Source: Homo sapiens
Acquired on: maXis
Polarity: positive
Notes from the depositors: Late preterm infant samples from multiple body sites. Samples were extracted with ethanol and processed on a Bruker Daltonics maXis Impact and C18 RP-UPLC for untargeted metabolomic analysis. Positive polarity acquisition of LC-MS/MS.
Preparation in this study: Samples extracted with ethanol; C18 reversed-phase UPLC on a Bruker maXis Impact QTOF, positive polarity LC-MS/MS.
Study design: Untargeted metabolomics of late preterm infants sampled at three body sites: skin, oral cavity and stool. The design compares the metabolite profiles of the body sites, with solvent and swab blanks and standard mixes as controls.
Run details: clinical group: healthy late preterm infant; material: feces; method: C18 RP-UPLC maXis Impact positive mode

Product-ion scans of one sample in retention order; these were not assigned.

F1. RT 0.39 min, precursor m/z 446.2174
#Mass  Relative
132.102  100
86.097  54
149.060  15
133.104  6
87.100  3

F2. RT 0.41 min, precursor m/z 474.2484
#Mass  Relative
132.102  100
163.076  52
86.097  51
105.033  10
164.077  8
225.121  6
128.071  3
213.120  3
133.102  3
129.104  3

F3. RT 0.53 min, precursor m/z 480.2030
#Mass  Relative
120.080  100
166.086  90
167.090  12
149.059  9
121.084  8
131.049  4

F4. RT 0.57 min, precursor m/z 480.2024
#Mass  Relative
166.087  100
120.081  99
149.059  14
167.090  12
121.084  8
131.048  4
337.106  4
138.056  3

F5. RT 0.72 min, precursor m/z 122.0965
#Mass  Relative
105.070  100
103.054  81
105.045  67
79.055  53
95.050  38
77.039  29
106.073  15
104.057  12
96.052  7
106.049  6

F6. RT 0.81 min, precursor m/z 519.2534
#Mass  Relative
138.055  100
126.054  53
204.087  35
186.074  31
168.066  20
144.066  20
328.198  18
471.258  17
155.119  12
337.105  11

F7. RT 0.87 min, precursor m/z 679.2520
#Mass  Relative
365.137  100
337.103  47
366.139  24
338.111  12
437.239  11
467.250  8
277.189  6
449.239  5
335.198  4
204.089  4

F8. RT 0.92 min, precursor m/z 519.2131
#Mass  Relative
188.071  100
205.097  24
189.074  13
146.060  12
138.055  5
230.139  4
159.092  3
206.100  3

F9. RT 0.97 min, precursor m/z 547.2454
#Mass  Relative
188.071  100
337.105  51
205.097  29
338.108  12
189.073  10
146.060  9
233.076  6
206.102  4
159.094  3

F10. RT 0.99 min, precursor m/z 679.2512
#Mass  Relative
365.137  100
337.104  57
366.138  27
338.109  10
467.248  4
367.145  4
437.240  4

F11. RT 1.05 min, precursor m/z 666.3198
#Mass  Relative
622.030  100
204.087  16
126.054  16
623.031  15
520.258  11
317.182  11
337.105  11
186.084  9
246.143  8
353.085  6

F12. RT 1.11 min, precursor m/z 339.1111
#Mass  Relative
337.104  100
120.081  50
156.076  39
105.034  30
163.076  28
110.071  22
103.055  8
171.077  6
157.081  5
303.147  5

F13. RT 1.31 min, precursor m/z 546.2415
#Mass  Relative
337.105  100
338.107  18
233.078  15
199.106  3
344.183  3

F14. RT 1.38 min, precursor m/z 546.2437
#Mass  Relative
337.104  100
338.109  16
233.078  14
344.184  5
337.052  4

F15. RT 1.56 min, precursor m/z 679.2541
#Mass  Relative
365.137  100
337.105  48
366.141  26
338.108  11
367.142  4

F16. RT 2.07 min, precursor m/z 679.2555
#Mass  Relative
365.136  100
337.105  53
366.140  18
338.107  13
367.143  4

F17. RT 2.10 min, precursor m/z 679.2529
#Mass  Relative
365.137  100
337.105  52
366.140  22
338.110  11

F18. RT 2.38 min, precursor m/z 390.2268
#Mass  Relative
230.140  100
212.129  54
110.072  44
72.083  29
164.108  28
196.134  27
323.198  27
322.151  22
324.132  20
168.102  19

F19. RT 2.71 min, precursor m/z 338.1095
#Mass  Relative
338.109  100
86.097  77
110.070  41
149.012  29
84.081  26
105.034  24
120.079  24
312.228  24
215.025  22
131.001  21

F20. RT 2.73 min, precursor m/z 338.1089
#Mass  Relative
338.114  100
110.072  55
129.102  44
84.080  41
86.098  31
116.067  29
164.104  27
209.165  27
180.076  24

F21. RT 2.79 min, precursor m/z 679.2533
#Mass  Relative
365.137  100
337.105  52
366.140  24
338.110  12
367.141  4

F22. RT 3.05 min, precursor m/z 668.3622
#Mass  Relative
422.267  100
277.192  72
452.278  40
305.186  35
423.271  27
307.202  26
196.134  23
434.268  19
335.197  15
453.280  14

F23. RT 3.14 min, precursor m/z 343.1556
#Mass  Relative
163.075  100
105.034  89
86.097  27
199.182  13
181.050  8
106.037  6
110.072  6
164.080  5
84.081  4
231.170  4

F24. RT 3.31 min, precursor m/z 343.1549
#Mass  Relative
105.034  100
163.076  96
181.049  18
185.165  15
86.096  12
164.078  7
106.037  7
182.054  4
132.103  4

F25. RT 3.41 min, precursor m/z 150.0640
#Mass  Relative
105.035  100
95.049  29
77.039  17
106.039  7
150.062  3

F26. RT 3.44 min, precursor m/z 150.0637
#Mass  Relative
105.035  100
95.049  23
77.040  13
106.040  11

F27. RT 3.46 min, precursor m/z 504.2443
#Mass  Relative
121.065  100
406.275  59
504.243  32
407.281  19
424.285  18
286.219  8
122.068  8
425.289  7
384.183  3

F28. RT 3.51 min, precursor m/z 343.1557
#Mass  Relative
163.076  100
105.034  86
86.097  74
199.181  41
231.170  10
164.079  8
106.037  7
200.179  5
121.066  4
263.085  4

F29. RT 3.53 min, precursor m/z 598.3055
#Mass  Relative
213.124  100
415.166  52
263.080  41
245.073  16
205.086  12
214.128  10
337.104  10
273.089  8
116.070  6
120.081  6

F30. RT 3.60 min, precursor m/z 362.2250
#Mass  Relative
163.076  100
105.034  81
164.079  11
106.040  6
201.129  6
133.085  6
89.061  5
175.085  4
255.114  3
285.070  3

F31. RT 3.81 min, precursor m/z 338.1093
#Mass  Relative
338.109  100
86.097  46
105.034  18
149.014  16
167.024  14
155.116  13

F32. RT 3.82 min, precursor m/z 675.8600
#Mass  Relative
365.137  100
337.106  56
163.078  16
366.143  15
159.092  9
213.126  9
338.111  7
286.143  6
149.060  5
143.119  5

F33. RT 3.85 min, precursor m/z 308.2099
#Mass  Relative
156.078  100
156.012  43
108.045  31
92.050  16
245.105  14
154.062  9
218.024  9
173.059  7
155.070  7
230.080  5

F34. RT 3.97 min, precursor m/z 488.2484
#Mass  Relative
390.281  100
391.284  40
488.249  36
408.292  35
105.070  28
409.297  11
176.108  9
307.202  8
392.286  5
148.112  5

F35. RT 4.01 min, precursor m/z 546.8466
#Mass  Relative
337.106  100
233.078  19
338.110  17
310.159  13
213.124  9
339.114  5
225.069  4
133.083  4
545.341  3

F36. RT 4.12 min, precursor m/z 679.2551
#Mass  Relative
365.137  100
337.106  51
366.140  22
338.109  10

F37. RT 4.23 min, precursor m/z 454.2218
#Mass  Relative
225.070  100
169.080  32
149.072  26
197.075  19
226.073  13
116.072  8
229.156  5
170.084  3

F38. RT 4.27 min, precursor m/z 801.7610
#Mass  Relative
276.135  100
120.081  70
165.102  57
259.109  20
129.103  19
223.109  18
389.220  18
277.140  12
86.099  11
261.161  9

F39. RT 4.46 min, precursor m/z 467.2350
#Mass  Relative
239.086  100
183.096  33
211.091  26
163.088  18
240.089  13
212.129  11
194.118  9
214.145  6
116.071  6
297.222  4

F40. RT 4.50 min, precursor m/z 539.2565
#Mass  Relative
255.118  100
283.113  97
212.075  77
311.107  54
284.116  16
116.071  16
256.119  15
246.980  12
312.111  9
213.076  9

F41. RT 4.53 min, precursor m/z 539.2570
#Mass  Relative
255.117  100
283.113  93
212.076  73
311.109  36
284.118  16
116.072  12
256.122  11
312.110  9
213.078  8
246.981  6

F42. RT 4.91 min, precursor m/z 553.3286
#Mass  Relative
307.203  100
194.118  69
279.208  27
308.206  24
335.199  16
239.142  10
195.121  9
527.202  5
336.202  4
280.210  4

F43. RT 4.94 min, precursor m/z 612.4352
#Mass  Relative
223.182  100
251.177  71
195.187  62
127.124  60
285.206  17
612.439  16
224.186  14
252.181  13
110.097  12
245.189  10

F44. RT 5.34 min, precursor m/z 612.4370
#Mass  Relative
383.334  100
365.323  41
384.337  30
223.181  18
397.313  18
141.019  17
255.210  12
365.139  11
215.182  11
366.325  10

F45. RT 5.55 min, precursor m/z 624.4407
#Mass  Relative
622.033  100
540.009  10
477.992  4
558.020  4

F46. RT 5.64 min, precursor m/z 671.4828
#Mass  Relative
373.229  100
374.232  20
355.219  14
671.483  11
391.239  7

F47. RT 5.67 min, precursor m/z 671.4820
#Mass  Relative
373.229  100
374.232  22
355.216  12
391.238  7
671.484  6
375.234  3

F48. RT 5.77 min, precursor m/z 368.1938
#Mass  Relative
180.991  100
152.996  78
162.980  42
134.985  20
199.002  13
181.994  4
85.029  4
237.055  3

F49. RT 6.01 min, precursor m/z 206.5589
#Mass  Relative
197.014  100
105.036  99
179.003  41
77.040  39
95.050  30
160.992  22
56.967  12
150.983  12
117.001  11
106.040  9

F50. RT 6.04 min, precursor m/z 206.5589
#Mass  Relative
105.035  100
197.015  78
179.005  61
95.049  32
160.993  22
77.041  21
117.002  8
150.987  8
184.005  7
198.018  6

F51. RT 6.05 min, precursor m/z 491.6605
#Mass  Relative
334.099  100
149.061  73
105.034  43
475.110  26
215.024  14
335.102  13
371.084  13
285.066  11
389.094  10
197.013  8

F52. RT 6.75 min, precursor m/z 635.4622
#Mass  Relative
355.219  100
337.208  25
356.221  21
635.462  7
373.231  6
337.109  4
338.211  4
357.222  3

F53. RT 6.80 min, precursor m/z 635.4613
#Mass  Relative
355.218  100
337.208  30
356.223  20
373.230  9
635.461  7
338.210  7
261.103  5
337.109  4

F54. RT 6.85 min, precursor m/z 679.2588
#Mass  Relative
365.139  100
337.107  37
366.143  22
338.110  7
355.218  5
367.285  4

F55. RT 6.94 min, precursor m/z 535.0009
#Mass  Relative
133.088  100
89.061  94
247.208  92
337.209  74
121.065  69
451.235  56
177.114  53
407.210  49
144.078  37
285.070  33

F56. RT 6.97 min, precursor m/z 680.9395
#Mass  Relative
365.139  100
337.109  52
366.143  24
133.088  15
247.207  12
291.235  11
338.113  9
89.061  9
177.114  8
121.066  6

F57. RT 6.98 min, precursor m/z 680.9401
#Mass  Relative
365.140  100
337.109  52
366.143  21
133.087  16
89.061  12
247.208  9
338.113  9
291.236  8
177.115  8
144.078  7

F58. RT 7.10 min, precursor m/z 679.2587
#Mass  Relative
365.139  100
337.108  50
366.143  22
338.112  11
367.146  4

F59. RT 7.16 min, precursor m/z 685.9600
#Mass  Relative
133.087  100
683.445  60
684.446  56
345.240  55
89.060  49
177.115  35
355.198  27
166.094  26
357.239  26
346.246  20

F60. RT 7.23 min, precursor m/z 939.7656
#Mass  Relative
639.493  100
640.497  41
357.234  26
375.245  17
641.500  8
358.239  6
339.224  5
376.248  3

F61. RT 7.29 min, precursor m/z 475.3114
#Mass  Relative
475.315  100
473.349  88
472.303  33
472.807  21
473.302  9
89.058  9
133.088  8
318.213  6
339.226  5
144.079  5

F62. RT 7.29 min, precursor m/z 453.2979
#Mass  Relative
453.298  100
450.792  30
450.287  24
149.062  12
451.289  12
133.087  11
89.062  10
166.089  8
337.110  7
197.015  6

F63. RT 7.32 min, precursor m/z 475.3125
#Mass  Relative
475.311  100
472.302  28
473.352  25
472.802  17
473.305  11
133.088  7
89.061  6
333.191  6
289.164  5
375.207  4

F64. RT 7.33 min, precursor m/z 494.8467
#Mass  Relative
89.061  100
133.087  94
177.113  40
144.078  32
105.033  31
215.020  25
289.161  25
493.327  20
221.138  20
277.096  19

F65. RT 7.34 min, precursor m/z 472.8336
#Mass  Relative
133.088  100
89.060  72
177.115  58
470.325  39
149.062  39
450.293  36
375.204  34
215.022  33
289.158  27
277.099  27

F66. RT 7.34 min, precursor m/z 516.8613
#Mass  Relative
133.087  100
89.060  80
377.221  54
177.111  53
144.079  41
289.164  36
124.085  33
221.135  31
371.087  29

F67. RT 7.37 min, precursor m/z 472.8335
#Mass  Relative
133.087  100
89.060  59
177.114  52
333.184  32
277.098  28
318.214  25
166.092  25
85.099  24
450.296  20
289.170  19

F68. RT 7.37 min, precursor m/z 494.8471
#Mass  Relative
89.060  100
133.088  71
177.115  45
289.166  36
149.060  32
87.045  26

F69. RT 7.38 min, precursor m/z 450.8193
#Mass  Relative
89.061  100
133.086  88
407.063  70
251.080  47
437.245  44
277.094  40
215.028  36
428.776  35
337.105  34
166.091  30

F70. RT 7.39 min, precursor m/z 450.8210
#Mass  Relative
133.088  100
215.024  52
89.060  46
177.114  42
197.015  42
407.059  42
251.086  37
166.090  36
285.073  35
337.111  33

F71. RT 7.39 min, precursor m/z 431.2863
#Mass  Relative
429.322  100
431.287  24
428.278  21
428.773  15
165.093  9
406.265  8
277.096  8
149.061  8
251.084  5
105.036  5

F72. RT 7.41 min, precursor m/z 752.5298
#Mass  Relative
751.526  100
752.530  40
751.315  1

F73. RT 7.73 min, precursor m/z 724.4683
#Mass  Relative
724.466  100
721.519  33
722.521  13
133.087  10
177.116  8
166.088  6
188.106  6
89.060  5
333.194  5
337.107  5

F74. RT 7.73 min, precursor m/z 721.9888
#Mass  Relative
133.087  100
337.110  74
177.115  65
144.078  62
184.074  49
97.103  40
188.102  37
131.072  36
89.060  35

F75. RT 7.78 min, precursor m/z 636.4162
#Mass  Relative
636.414  100
633.458  16
133.088  9
337.108  7
633.407  5
177.115  5
89.062  4
634.464  4
221.141  4
166.092  4

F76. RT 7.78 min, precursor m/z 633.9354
#Mass  Relative
133.087  100
177.114  67
89.061  63
337.105  61
144.078  37
377.220  34
166.092  32
335.197  21
365.129  17
333.196  15

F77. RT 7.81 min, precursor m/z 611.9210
#Mass  Relative
609.345  100
177.115  89
89.062  83
133.087  80
610.358  71
144.079  62
102.069  39
221.139  37
267.160  29
337.104  29

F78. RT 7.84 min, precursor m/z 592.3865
#Mass  Relative
592.386  100
589.435  61
590.434  24
337.110  10
166.090  7
133.089  4
89.060  4
144.077  4
188.102  3
177.111  3

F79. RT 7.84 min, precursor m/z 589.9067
#Mass  Relative
133.087  100
89.060  61
177.116  43
144.075  40
337.105  32

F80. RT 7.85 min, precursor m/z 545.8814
#Mass  Relative
337.110  100
89.060  66
133.089  52
177.113  50
144.077  26
233.081  24
338.110  20
166.094  18
528.486  13

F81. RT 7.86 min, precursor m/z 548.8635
#Mass  Relative
548.860  100
337.108  44
545.404  27
546.410  26
133.089  12
546.491  12
233.079  10
407.054  9
338.112  8
89.059  8

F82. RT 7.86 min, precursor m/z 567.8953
#Mass  Relative
133.086  100
337.107  83
89.061  67

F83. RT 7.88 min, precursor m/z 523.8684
#Mass  Relative
177.114  100
133.088  95
144.078  61
89.061  56

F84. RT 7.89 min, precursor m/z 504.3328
#Mass  Relative
504.332  100
501.382  60
502.381  35
502.322  9
177.112  8
501.827  6
337.109  5
133.086  5

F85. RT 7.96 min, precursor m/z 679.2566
#Mass  Relative
365.138  100
337.108  43
366.141  25
338.111  9
367.198  9
677.488  6
367.145  3

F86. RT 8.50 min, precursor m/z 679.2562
#Mass  Relative
365.138  100
337.106  52
366.141  21
338.110  9
351.290  7

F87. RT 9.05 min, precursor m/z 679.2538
#Mass  Relative
365.138  100
337.106  45
366.142  22
338.110  10
367.144  4

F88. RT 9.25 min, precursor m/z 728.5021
#Mass  Relative
728.500  100
337.109  34
184.074  24
338.108  8
447.282  7
679.454  5
621.428  5
233.180  4
133.087  4
365.135  4

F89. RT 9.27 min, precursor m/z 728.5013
#Mass  Relative
728.504  100
337.106  70
184.074  66
117.093  11
389.260  6

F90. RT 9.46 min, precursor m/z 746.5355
#Mass  Relative
184.074  100
337.103  13
117.091  10
175.133  9
447.296  9
563.379  8
603.543  7
389.250  7
505.336  7
621.419  7

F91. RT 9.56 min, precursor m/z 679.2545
#Mass  Relative
365.137  100
337.105  49
366.141  21
338.110  9
264.267  3

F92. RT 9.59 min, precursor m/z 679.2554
#Mass  Relative
365.137  100
337.106  43
366.141  23
338.107  9
264.268  4
367.140  3

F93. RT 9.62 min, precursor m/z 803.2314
#Mass  Relative
803.228  100
438.294  14
117.091  11
409.269  10
99.083  9
583.398  9
233.177  9
525.353  8
447.294  7
795.554  7

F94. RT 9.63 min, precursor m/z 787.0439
#Mass  Relative
787.045  100
184.074  77
117.092  16
233.176  10
185.079  10
175.134  10
337.105  9
621.419  9
784.596  8
447.295  8

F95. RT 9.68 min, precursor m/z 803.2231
#Mass  Relative
803.226  100
467.308  13
438.289  12
795.544  10
496.836  8
525.353  8
409.269  8
679.478  8
99.082  7
737.509  7

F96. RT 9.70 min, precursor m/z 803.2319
#Mass  Relative
803.230  100
525.352  12
438.292  11
447.292  10
496.328  9
467.815  8
117.090  8
505.336  8
795.554  7
389.253  7

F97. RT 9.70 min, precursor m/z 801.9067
#Mass  Relative
467.309  100
496.334  100
447.295  98
525.349  96
175.135  87
184.074  85
679.467  85
409.269  75
737.508  70
505.333  66

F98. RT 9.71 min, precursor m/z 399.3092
#Mass  Relative
399.308  100
115.964  12
116.972  7
327.993  5

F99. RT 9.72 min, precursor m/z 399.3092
#Mass  Relative
399.308  100
115.964  11
117.958  8
116.973  5
133.974  4
163.076  4

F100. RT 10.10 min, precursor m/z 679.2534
#Mass  Relative
365.137  100
337.105  50
366.141  21
338.108  12
367.145  4
